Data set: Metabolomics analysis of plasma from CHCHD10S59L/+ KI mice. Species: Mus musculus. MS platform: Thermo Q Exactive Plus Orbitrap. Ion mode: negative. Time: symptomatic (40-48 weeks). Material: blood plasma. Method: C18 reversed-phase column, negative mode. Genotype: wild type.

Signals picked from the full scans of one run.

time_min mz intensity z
0.80 380.973 3.3e5 -
0.80 359.918 2.7e5 -
0.80 390.001 2.1e5 -
0.80 523.940 2.1e5 -
0.80 202.012 2.0e5 -
0.80 439.978 2.0e5 -
0.80 473.963 1.9e5 -
0.80 607.902 1.7e5 -
0.80 507.965 1.5e5 -
0.80 557.924 1.4e5 -
0.80 511.995 1.3e5 -
0.81 229.023 7.1e5 -
0.81 319.977 5.4e5 -
0.81 254.026 3.7e5 -
0.81 371.991 3.6e5 -
0.81 455.952 3.2e5 -
0.81 275.956 3.1e5 -
0.81 403.938 2.1e5 -
0.81 471.926 2.0e5 -
0.81 539.914 1.8e5 -
0.81 265.048 1.6e5 -
0.81 591.928 1.5e5 -
0.81 421.950 1.4e5 -
0.81 207.999 1.3e5 -
0.81 259.983 8.5e5 -
0.81 304.003 6.8e5 -
0.81 292.059 3.9e5 -
0.81 378.051 2.1e5 -
0.81 394.025 1.8e5 -
0.81 428.034 1.7e5 -
0.81 335.951 1.6e5 -
0.81 361.037 1.5e5 -
0.81 462.013 1.4e5 -
0.82 309.024 6.7e5 -
0.82 102.956 2.6e5 -
0.82 310.064 2.6e5 -
0.82 271.004 2.5e5 -
0.82 157.011 2.2e5 -
0.82 315.025 1.6e5 -
0.82 145.097 1.5e5 -
0.82 605.999 1.5e5 -
0.82 207.968 6.2e5 -
0.82 522.038 4.4e5 -
0.82 506.064 3.9e5 -
0.82 334.025 3.8e5 -
0.82 140.011 1.8e5 -
0.82 574.052 1.7e5 -
0.82 129.038 1.6e5 -
0.82 538.012 1.5e5 -
0.82 365.973 1.3e5 -
0.82 359.120 7.6e5 -
0.82 214.033 7.0e5 -
0.82 454.051 5.0e5 -
0.82 590.025 3.0e5 -
0.82 417.987 2.8e5 -
0.82 205.052 2.8e5 -
0.82 277.059 2.0e5 -
0.82 658.014 1.9e5 -
0.82 103.039 1.8e5 -
0.82 376.998 1.8e5 -
0.82 429.011 1.8e5 -
0.82 282.037 1.8e5 -
0.82 673.987 1.7e5 -
0.82 326.038 1.7e5 -
0.82 299.098 1.6e5 -
0.82 444.985 1.6e5 -
0.82 258.050 1.5e5 -
0.83 284.099 6.7e5 -
0.83 386.063 4.4e5 -
0.83 480.019 3.8e5 -
0.83 214.023 3.5e5 -
0.83 184.915 3.4e5 -
0.83 387.166 3.2e5 -
0.83 349.999 3.2e5 -
0.83 361.025 2.6e5 -
0.83 449.099 2.2e5 -
0.83 402.012 2.1e5 -
0.83 282.011 1.9e5 -
0.83 112.015 1.8e5 -
0.83 425.963 1.8e5 -
0.83 517.975 1.4e5 -
0.83 449.946 1.3e5 -
0.83 60.016 1.3e5 -
0.83 132.085 1.3e5 -
0.83 177.040 6.5e5 -
0.83 83.013 5.1e5 -
0.83 373.949 5.0e5 -
0.83 228.064 4.9e5 -
0.83 381.111 4.9e5 -
0.83 502.001 1.9e5 -
0.83 349.095 1.7e5 -
0.83 354.048 1.4e5 -
0.83 108.011 1.3e5 -
0.83 509.923 1.3e5 -
0.84 323.979 4.6e5 -
0.84 58.005 4.4e5 -
0.84 232.026 3.7e5 -
0.84 168.042 3.7e5 -
0.84 389.923 3.6e5 -
0.84 441.936 3.5e5 -
0.84 457.910 2.7e5 -
0.84 307.064 2.7e5 -
0.84 97.028 2.5e5 -
0.84 402.165 1.9e5 -
0.84 306.088 1.8e5 -
0.84 263.926 1.5e5 -
0.84 390.051 1.4e5 -
0.84 357.975 5.3e5 -
0.84 182.056 4.6e5 -
0.84 301.009 4.2e5 -
0.84 285.082 4.0e5 -
0.84 241.023 3.8e5 -
0.84 253.948 3.5e5 -
0.84 322.064 3.2e5 -
0.84 293.037 3.0e5 -
0.84 341.109 2.8e5 -
0.84 115.039 2.8e5 -
0.84 374.032 2.8e5 -
0.84 293.012 2.4e5 -
0.84 147.029 2.1e5 -
0.84 345.030 2.1e5 -
0.84 434.012 2.0e5 -
0.84 99.044 1.9e5 -
0.84 334.064 1.9e5 -
0.84 375.102 1.9e5 -
0.84 345.106 1.9e5 -
0.84 368.997 1.9e5 -
0.84 441.980 1.8e5 -
0.84 361.003 1.8e5 -
0.84 384.970 1.6e5 -
0.84 125.003 1.5e5 -
0.85 346.988 8.5e5 -
0.85 68.994 6.8e5 -
0.85 387.115 6.5e5 -
0.85 411.116 5.0e5 -
0.85 321.936 4.3e5 -
0.85 263.039 3.9e5 -
0.85 79.956 3.8e5 -
0.85 227.077 3.8e5 -
0.85 103.919 3.8e5 -
0.85 267.084 3.4e5 -
0.85 399.001 3.4e5 -
0.85 129.018 3.4e5 -
0.85 418.037 3.2e5 -
0.85 414.976 3.1e5 -
0.85 370.037 3.1e5 -
0.85 300.082 2.9e5 -
0.85 479.103 2.7e5 -
0.85 171.946 2.7e5 -
0.85 316.983 2.5e5 -
0.85 329.011 2.3e5 -
0.85 175.072 2.3e5 -
0.85 239.077 2.2e5 -
0.85 410.036 2.1e5 -
0.85 182.043 1.9e5 -
0.85 308.986 1.9e5 -
0.85 455.102 1.8e5 -
0.85 495.077 1.6e5 -
0.85 323.038 1.6e5 -
0.85 308.119 1.6e5 -
0.85 111.019 1.6e5 -
0.85 125.035 1.5e5 -
0.85 385.117 1.4e5 -
0.85 162.076 1.4e5 -
0.85 355.156 1.4e5 -
0.85 376.975 1.3e5 -
0.85 99.007 7.4e5 -
0.85 307.085 5.7e5 -
0.85 279.027 4.8e5 -
0.85 402.064 4.0e5 -
0.85 350.012 3.3e5 -
0.85 334.039 3.2e5 -
0.85 348.055 3.1e5 -
0.85 133.013 3.1e5 -
0.85 385.967 2.7e5 -
0.85 139.984 2.5e5 -
0.85 72.008 2.3e5 -
0.85 332.029 2.1e5 -
0.85 311.110 2.1e5 -
0.85 301.066 2.0e5 -
0.85 271.949 1.8e5 -
0.85 391.967 1.5e5 -
0.85 151.060 1.3e5 -
0.85 301.057 1.2e5 -
0.86 325.006 7.6e5 -
0.86 207.051 7.6e5 -
0.86 169.985 5.7e5 -
0.86 339.141 5.6e5 -
0.86 114.030 5.5e5 -
0.86 362.962 4.0e5 -
0.86 215.991 3.6e5 -
0.86 173.092 3.2e5 -
0.86 296.992 2.9e5 -
0.86 353.157 2.7e5 -
0.86 140.980 2.6e5 -
0.86 133.026 2.6e5 -
0.86 428.991 2.6e5 -
0.86 414.140 2.5e5 -
0.86 363.010 2.2e5 -
0.86 190.072 2.1e5 -
0.86 111.008 2.1e5 -
0.86 344.984 2.1e5 -
0.86 122.024 1.5e5 -
0.86 239.972 1.4e5 -
0.86 214.058 1.4e5 -
0.86 74.023 1.4e5 -
0.86 102.055 7.8e5 -
0.86 354.152 6.3e5 -
0.86 254.927 6.1e5 -
0.86 303.024 5.1e5 -
0.86 295.953 5.1e5 -
0.86 422.060 4.8e5 -
0.86 248.918 4.8e5 -
0.86 311.927 4.7e5 -
0.86 357.933 4.4e5 -
0.86 270.901 4.1e5 -
0.86 341.959 3.9e5 -
0.86 125.006 3.5e5 -
0.86 244.963 3.4e5 -
0.86 432.993 3.0e5 -
0.86 338.888 2.6e5 -
0.86 97.003 2.5e5 -
0.86 407.009 2.5e5 -
0.86 215.982 2.2e5 -
0.86 265.021 2.0e5 -
0.86 188.104 1.6e5 -
0.86 86.023 1.6e5 -
0.86 416.143 1.5e5 -
0.86 187.108 1.5e5 -
0.86 107.034 1.4e5 -
0.86 232.944 7.9e5 -
0.86 148.024 6.6e5 -
0.86 547.170 5.1e5 -
0.86 114.018 4.8e5 -
0.86 250.021 3.8e5 -
0.86 470.009 2.9e5 -
0.86 444.965 2.7e5 -
0.86 454.035 2.7e5 -
0.86 531.990 2.3e5 -
0.86 474.147 2.1e5 -
0.86 180.033 1.5e5 -
0.86 740.324 1.4e5 -
0.86 287.923 1.3e5 -
0.87 243.966 7.6e5 -
0.87 393.930 5.9e5 -
0.87 280.104 5.5e5 -
0.87 409.904 5.3e5 -
0.87 175.024 4.2e5 -
0.87 162.040 3.6e5 -
0.87 345.021 3.5e5 -
0.87 61.987 3.3e5 -
0.87 484.965 3.0e5 -
0.87 474.032 2.9e5 -
0.87 369.122 2.5e5 -
0.87 437.938 2.5e5 -
0.87 266.005 2.5e5 -
0.87 509.092 1.9e5 -
0.87 203.103 1.9e5 -
0.87 306.899 1.8e5 -
0.87 258.084 1.7e5 -
0.87 432.954 1.7e5 -
0.87 373.099 1.4e5 -
0.87 250.094 1.3e5 -
0.87 312.995 6.6e5 -
0.87 402.878 6.3e5 -
0.87 507.882 3.9e5 -
0.87 420.849 3.6e5 -
0.87 491.908 3.0e5 -
0.87 462.983 2.9e5 -
0.87 522.837 2.9e5 -
0.87 196.072 2.6e5 -
0.87 368.878 2.4e5 -
0.87 529.863 2.2e5 -
0.87 259.940 2.1e5 -
0.87 403.896 2.1e5 -
0.87 230.947 2.0e5 -
0.87 374.844 1.9e5 -
0.87 510.008 1.8e5 -
0.87 242.052 1.8e5 -
0.87 247.014 1.2e5 -
0.88 300.890 8.3e5 -
0.88 255.014 8.0e5 -
0.88 285.096 7.2e5 -
0.88 308.099 5.8e5 -
0.88 449.904 5.0e5 -
0.88 175.047 4.1e5 -
0.88 384.000 3.8e5 -
0.88 266.906 3.5e5 -
0.88 404.875 3.2e5 -
0.88 256.987 3.2e5 -
0.88 238.910 2.7e5 -
0.88 360.995 2.6e5 -
0.88 368.059 2.6e5 -
0.88 354.860 2.4e5 -
0.88 163.017 1.9e5 -
0.88 319.055 1.9e5 -
0.88 265.038 1.7e5 -
0.88 160.935 1.6e5 -
0.88 243.039 1.5e5 -
0.88 382.104 8.3e5 -
0.88 380.006 6.9e5 -
0.88 377.006 6.8e5 -
0.88 231.062 6.3e5 -
0.88 380.089 5.6e5 -
0.88 171.077 5.5e5 -
0.88 185.056 5.0e5 -
0.88 368.835 4.6e5 -
0.88 339.074 4.3e5 -
0.88 163.024 4.2e5 -
0.88 234.900 4.0e5 -
0.88 592.780 3.8e5 -
0.88 103.002 3.8e5 -
0.88 352.094 3.7e5 -
0.88 190.965 3.4e5 -
0.88 236.887 3.4e5 -
0.88 313.020 3.3e5 -
0.88 532.925 2.8e5 -
0.88 405.092 2.8e5 -
0.88 172.954 2.8e5 -
0.88 488.795 2.6e5 -
0.88 267.073 2.4e5 -
0.88 136.006 2.4e5 -
0.88 338.078 2.3e5 -
0.88 141.066 2.2e5 -
0.88 286.080 2.1e5 -
0.88 538.810 2.0e5 -
0.88 272.065 1.7e5 -
0.88 201.051 1.7e5 -
0.88 212.949 1.6e5 -
0.89 291.013 7.2e5 -
0.89 274.105 6.6e5 -
0.89 397.080 6.2e5 -
0.89 187.965 5.9e5 -
0.89 440.027 3.7e5 -
0.89 242.960 3.6e5 -
0.89 636.787 3.2e5 -
0.89 576.806 3.2e5 -
0.89 100.932 3.2e5 -
0.89 706.730 2.4e5 -
0.89 516.829 2.2e5 -
0.89 669.986 2.1e5 -
0.89 334.851 2.0e5 -
0.89 125.964 2.0e5 -
0.89 358.870 2.0e5 -
0.89 559.045 1.5e5 -
0.89 375.011 1.3e5 -
0.89 469.925 1.3e5 -
0.89 456.847 7.7e5 -
0.89 554.824 7.7e5 -
0.89 452.050 7.2e5 -
0.89 117.918 7.0e5 -
0.89 294.977 6.3e5 -
0.89 258.039 6.3e5 -
0.89 525.899 5.2e5 -
0.89 399.096 5.0e5 -
0.89 170.969 4.9e5 -
0.89 690.757 4.6e5 -
0.89 234.955 4.6e5 -
0.89 466.813 3.9e5 -
0.89 254.989 3.4e5 -
0.89 218.932 3.3e5 -
0.89 547.881 2.9e5 -
0.89 674.783 2.7e5 -
0.89 438.011 2.6e5 -
0.89 788.734 2.4e5 -
0.89 335.979 2.4e5 -
0.89 183.886 2.1e5 -
0.89 452.838 2.1e5 -
0.89 341.944 2.1e5 -
0.89 804.707 2.0e5 -
0.89 585.753 1.9e5 -
0.89 133.923 1.9e5 -
0.89 514.120 1.6e5 -
0.89 369.085 1.5e5 -
0.89 252.862 1.5e5 -
0.89 142.943 1.4e5 -
0.89 278.057 1.3e5 -
0.90 500.855 8.4e5 -
0.90 652.801 6.3e5 -
0.90 639.767 6.1e5 -
0.90 221.984 5.7e5 -
0.90 324.094 5.4e5 -
0.90 684.749 4.6e5 -
0.90 182.012 4.5e5 -
0.90 523.059 4.3e5 -
0.90 316.910 4.2e5 -
0.90 586.772 3.8e5 -
0.90 550.027 3.8e5 -
0.90 564.790 3.2e5 -
0.90 572.009 2.8e5 -
0.90 250.929 2.6e5 -
0.90 446.821 2.6e5 -
0.90 430.856 2.2e5 -
0.90 683.730 2.0e5 -
0.90 297.047 1.9e5 -
0.90 396.000 1.7e5 -
0.90 62.962 1.6e5 -
0.90 98.955 1.6e5 -
0.90 275.018 1.4e5 -
0.90 516.952 1.2e5 -
